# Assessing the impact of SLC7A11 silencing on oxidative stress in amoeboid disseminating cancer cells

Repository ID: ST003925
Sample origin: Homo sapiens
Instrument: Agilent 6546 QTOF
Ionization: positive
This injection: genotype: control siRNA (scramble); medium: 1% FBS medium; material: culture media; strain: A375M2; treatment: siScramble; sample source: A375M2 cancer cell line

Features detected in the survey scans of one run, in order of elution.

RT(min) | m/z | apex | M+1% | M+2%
13.56 | 1047.248 | 1.7e4 | - | -
13.56 | 239.075 | 1.4e4 | - | -
13.56 | 142.029 | 1.4e4 | - | -
13.56 | 883.099 | 1.4e4 | - | -
13.56 | 1041.233 | 1.2e4 | 60 | -
13.56 | 181.071 | 1.1e4 | - | -
13.56 | 521.120 | 1.1e4 | - | -
13.56 | 441.603 | 9.9e3 | - | -
13.56 | 707.139 | 9.2e3 | - | -
13.56 | 345.052 | 8.9e3 | - | -
13.56 | 753.141 | 7.8e3 | - | -
13.56 | 153.997 | 6.9e3 | - | -
13.56 | 214.014 | 6.6e3 | - | -
13.56 | 724.967 | 6.5e3 | - | -
13.58 | 549.008 | 1.9e4 | - | -
13.58 | 419.051 | 1.8e4 | - | -
13.58 | 253.127 | 1.4e4 | - | -
13.58 | 251.111 | 7.7e3 | - | -
13.58 | 198.950 | 7.7e3 | - | -
13.58 | 403.074 | 6.2e3 | - | -
13.60 | 389.107 | 2.3e4 | - | -
13.60 | 367.126 | 1.2e4 | - | -
13.62 | 521.155 | 1.6e4 | - | -
13.65 | 320.155 | 1.9e4 | - | -
13.65 | 687.204 | 9.9e3 | - | -
13.67 | 376.144 | 1.0e4 | - | -
13.68 | 773.263 | 1.4e4 | - | -
13.72 | 333.245 | 2.1e4 | - | -
13.83 | 266.168 | 1.9e4 | - | -
13.90 | 488.290 | 8.9e3 | - | -
13.93 | 471.212 | 3.5e4 | 26 | -
13.93 | 706.210 | 7.5e3 | - | -
13.95 | 471.176 | 3.5e4 | 24 | -
13.95 | 706.204 | 6.9e3 | - | -
14.10 | 709.186 | 2.0e4 | - | -
14.10 | 160.040 | 8.0e3 | - | -
14.12 | 353.111 | 1.2e4 | - | -
14.17 | 447.286 | 1.3e4 | - | -
14.17 | 102.924 | 8.7e3 | - | -
14.23 | 289.135 | 9.5e3 | - | -
